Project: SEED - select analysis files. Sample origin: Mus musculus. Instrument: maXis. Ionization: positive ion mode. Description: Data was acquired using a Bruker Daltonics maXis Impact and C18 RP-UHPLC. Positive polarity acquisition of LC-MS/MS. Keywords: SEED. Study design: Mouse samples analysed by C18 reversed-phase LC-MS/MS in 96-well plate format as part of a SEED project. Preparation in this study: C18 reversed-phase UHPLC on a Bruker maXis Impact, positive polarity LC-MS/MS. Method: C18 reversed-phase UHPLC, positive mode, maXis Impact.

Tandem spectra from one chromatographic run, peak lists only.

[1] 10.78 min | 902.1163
# big peaks (above 40% of base peak)
902.117
# mid-size peaks (10-40%)
87.046
# small peaks (below 10%)
81.033 / 117.094 / 145.088 / 157.127 / 175.138 / 200.128 / 203.131 / 226.957 / 229.144 / 233.183 / 258.171 / 261.174 / 319.215 / 341.208 / 389.257 / 399.243 / 417.251 / 418.251 / 430.918 / 475.287 / 679.477 / 899.125 / 899.642 / 899.960 / 900.142

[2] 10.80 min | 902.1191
# big peaks (above 40% of base peak)
902.114
# mid-size peaks (10-40%)
87.046
# small peaks (below 10%)
81.033 / 115.075 / 117.093 / 145.089 / 158.966 / 200.125 / 203.132 / 204.136 / 226.955 / 229.148 / 233.183 / 258.172 / 261.176 / 316.213 / 319.216 / 417.245 / 475.296 / 533.333 / 591.371 / 708.469 / 823.556 / 872.585 / 873.085 / 899.137 / 899.635 / 900.131

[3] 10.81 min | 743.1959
# big peaks (above 40% of base peak)
87.047 / 216.927
# mid-size peaks (10-40%)
117.096 / 158.969 / 175.136 / 203.132 / 226.952 / 233.182 / 243.946 / 291.218 / 342.229 / 389.259 / 409.277 / 438.297 / 447.302 / 496.335 / 510.845 / 741.505

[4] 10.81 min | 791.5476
# big peaks (above 40% of base peak)
791.546
# mid-size peaks (10-40%)
157.127 / 216.927 / 226.955
# small peaks (below 10%)
99.082 / 158.966 / 371.253 / 429.285

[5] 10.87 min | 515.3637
# big peaks (above 40% of base peak)
515.364
# small peaks (below 10%)
90.981 / 107.970 / 158.968 / 226.954 / 252.881 / 262.870 / 469.313

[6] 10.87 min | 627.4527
# big peaks (above 40% of base peak)
158.967 / 216.924 / 226.955
# mid-size peaks (10-40%)
80.949 / 90.978 / 175.138 / 218.925 / 313.199 / 380.254 / 389.258 / 409.271 / 429.288 / 447.295 / 467.323 / 496.837 / 505.339 / 553.385 / 563.383 / 621.433 / 624.039 / 625.415

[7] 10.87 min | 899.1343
# big peaks (above 40% of base peak)
87.046 / 200.125 / 203.132 / 226.958
# mid-size peaks (10-40%)
81.032 / 117.094 / 145.087 / 157.127 / 175.136 / 233.177 / 258.167 / 261.176 / 309.287 / 319.212 / 362.931 / 417.254 / 420.890 / 881.593

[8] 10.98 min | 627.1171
# big peaks (above 40% of base peak)
158.967 / 216.926 / 226.956 / 447.298
# mid-size peaks (10-40%)
87.048 / 90.978 / 117.093 / 157.105 / 175.134 / 186.129 / 218.924 / 233.178 / 313.205 / 371.245 / 380.246 / 389.260 / 390.265 / 409.272 / 409.784 / 467.319 / 487.333 / 505.339 / 563.380 / 621.427 / 624.032 / 625.327 / 625.410

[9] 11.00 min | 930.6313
# big peaks (above 40% of base peak)
930.636
# mid-size peaks (10-40%)
87.046 / 203.134 / 309.284
# small peaks (below 10%)
99.080 / 117.093 / 145.089 / 175.137 / 200.125 / 226.956 / 229.147 / 233.181 / 258.181 / 261.175 / 262.173 / 283.270 / 287.192 / 310.287 / 319.220 / 417.253 / 420.890 / 430.917 / 475.289 / 911.655 / 926.658 / 926.983 / 928.159 / 928.654

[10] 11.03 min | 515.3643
# big peaks (above 40% of base peak)
515.362
# mid-size peaks (10-40%)
158.969
# small peaks (below 10%)
90.978 / 226.952 / 512.440

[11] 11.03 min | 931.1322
# big peaks (above 40% of base peak)
931.139
# mid-size peaks (10-40%)
87.047 / 309.286
# small peaks (below 10%)
81.032 / 117.094 / 145.088 / 158.968 / 200.128 / 203.132 / 204.132 / 216.929 / 226.956 / 229.148 / 258.167 / 261.177 / 283.267 / 310.287 / 352.900 / 359.210 / 399.238 / 417.248 / 707.491 / 881.582 / 928.166 / 928.656 / 929.109 / 929.162 / 929.312

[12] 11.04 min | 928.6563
# big peaks (above 40% of base peak)
87.046 / 203.132 / 309.284 / 928.652
# mid-size peaks (10-40%)
81.033 / 99.081 / 117.093 / 145.089 / 157.127 / 175.139 / 200.126 / 216.931 / 226.958 / 229.149 / 233.175 / 258.169 / 261.174 / 283.268 / 287.191 / 310.289 / 319.220 / 341.198 / 389.263 / 417.262 / 475.300 / 926.329 / 926.659 / 926.978
